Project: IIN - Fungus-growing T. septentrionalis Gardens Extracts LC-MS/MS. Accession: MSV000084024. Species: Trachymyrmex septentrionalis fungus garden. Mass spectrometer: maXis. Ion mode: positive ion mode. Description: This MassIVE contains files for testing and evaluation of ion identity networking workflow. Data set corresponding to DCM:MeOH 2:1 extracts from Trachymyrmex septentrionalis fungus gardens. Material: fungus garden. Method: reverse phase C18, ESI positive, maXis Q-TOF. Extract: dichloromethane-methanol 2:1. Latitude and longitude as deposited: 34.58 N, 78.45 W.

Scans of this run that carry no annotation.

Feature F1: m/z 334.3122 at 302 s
strong (>30%): 240.231 334.312
medium (5-30%): 95.089 117.071 119.056 134.104 147.043 245.226 295.096 332.232

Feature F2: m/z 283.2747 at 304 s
strong (>30%): 240.234 254.249
medium (5-30%): 109.100 183.173 214.217 255.250
weak (<5%): 96.088 123.118 215.219 241.234

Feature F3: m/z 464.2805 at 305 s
strong (>30%): 265.159
medium (5-30%): 104.077 187.121 207.112 216.088 223.123 266.162 343.207 344.209 358.174

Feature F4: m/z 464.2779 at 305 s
strong (>30%): 265.160 343.206
medium (5-30%): 120.083 157.048 223.112 224.113 244.111 249.088 266.164 344.205

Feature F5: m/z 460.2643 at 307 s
strong (>30%): 244.111
medium (5-30%): 197.099 197.132 244.156 245.117 326.197 360.173 361.175 378.184 460.262

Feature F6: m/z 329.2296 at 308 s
strong (>30%): 246.129 329.230
medium (5-30%): 139.007 140.112 169.104 233.136 239.999 247.128 264.099 309.992

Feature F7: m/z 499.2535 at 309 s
strong (>30%): 499.255
medium (5-30%): 107.056 159.082 223.095 247.069 297.082 311.189 370.881 462.200 497.261

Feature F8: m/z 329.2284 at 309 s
strong (>30%): 329.231
medium (5-30%): 95.079 106.065 134.946 237.091 237.247 246.126 249.197 281.915 317.207

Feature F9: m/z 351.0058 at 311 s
strong (>30%): 146.063 232.100 233.104 234.114
medium (5-30%): 142.123 147.072 185.134 254.201 270.185 305.192

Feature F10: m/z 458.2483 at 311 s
strong (>30%): 244.109 376.168 458.249
medium (5-30%): 107.086 243.103 261.121 289.251 367.189 378.182 386.092

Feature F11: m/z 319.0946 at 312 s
strong (>30%): 148.021 182.012
medium (5-30%): 117.088 133.100 149.021 149.099 209.017 210.005 217.123 255.207

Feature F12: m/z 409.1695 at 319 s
strong (>30%): 409.172
medium (5-30%): 127.095 133.027 149.142 225.127 246.107 277.131 280.050 308.199 339.216

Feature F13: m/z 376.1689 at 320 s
strong (>30%): 244.110
medium (5-30%): 105.051 117.068 156.061 163.017 225.125 245.107 278.173 343.140 376.164

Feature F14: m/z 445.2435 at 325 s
strong (>30%): 111.043 155.071 173.079 217.108 445.243
medium (5-30%): 129.052 174.083 175.081 255.161 345.157

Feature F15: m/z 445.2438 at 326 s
strong (>30%): 111.045 155.069 173.082 217.108
medium (5-30%): 101.060 129.055 174.088 255.162 345.151 445.239

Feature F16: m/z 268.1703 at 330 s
strong (>30%): 105.075 119.049 136.078 268.166
medium (5-30%): 95.090 105.032 117.078 119.084 211.147 215.091

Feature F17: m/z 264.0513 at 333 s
strong (>30%): 167.994
medium (5-30%): 97.067 168.995 169.988
weak (<5%): 136.023 168.034 193.081 215.085 227.090 262.134

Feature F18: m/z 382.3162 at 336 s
strong (>30%): 281.187
medium (5-30%): 117.074 147.046 211.112 217.101 231.125 242.106 244.068 253.191 363.063

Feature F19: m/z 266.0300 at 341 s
strong (>30%): 166.989 167.994 224.021
medium (5-30%): 163.041 168.993 182.012 191.036 191.136 225.021 226.017

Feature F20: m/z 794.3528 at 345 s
strong (>30%): 794.352
medium (5-30%): 209.115 286.132 292.209 439.227 614.285 674.311 711.922 734.322 735.350

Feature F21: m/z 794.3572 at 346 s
strong (>30%): 794.355
medium (5-30%): 129.070 140.068 293.211 352.223 365.171 533.011 674.311 734.329 735.347

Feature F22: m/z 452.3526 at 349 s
strong (>30%): 353.247
medium (5-30%): 100.112 191.141 203.143 297.184 354.250
weak (<5%): 159.046 355.154 355.253 405.160

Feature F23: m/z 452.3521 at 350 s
strong (>30%): 353.249
medium (5-30%): 100.110 203.140 297.191 299.197 354.250 405.163 452.356
weak (<5%): 199.069 222.161

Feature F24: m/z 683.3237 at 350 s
strong (>30%): 683.321
medium (5-30%): 154.083 161.012 223.145 224.088 357.141
weak (<5%): 144.066 239.061 379.195 561.340

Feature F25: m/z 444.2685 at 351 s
strong (>30%): 362.190 363.195
medium (5-30%): 281.198 364.198 373.165 444.273
weak (<5%): 120.101 231.123 249.131 391.179

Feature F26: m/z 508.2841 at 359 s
strong (>30%): 265.160 266.163 343.204
medium (5-30%): 109.103 145.095 189.160 223.111 344.208 465.269 480.161

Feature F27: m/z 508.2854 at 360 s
strong (>30%): 265.160 343.201
medium (5-30%): 185.135 217.095 219.115 265.197 266.165 303.120 345.208 354.095

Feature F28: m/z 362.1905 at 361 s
strong (>30%): 362.187
medium (5-30%): 209.127 216.103 224.094 229.102 230.106 231.109 244.123 245.100 256.108

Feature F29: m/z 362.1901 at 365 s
strong (>30%): 362.190
medium (5-30%): 117.069 230.094 231.116 244.114 246.127
weak (<5%): 168.000 245.116 265.122 270.122

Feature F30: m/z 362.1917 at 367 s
strong (>30%): 362.193
medium (5-30%): 100.116 117.072 117.089 191.144 216.118 217.098 235.075 235.108 245.104
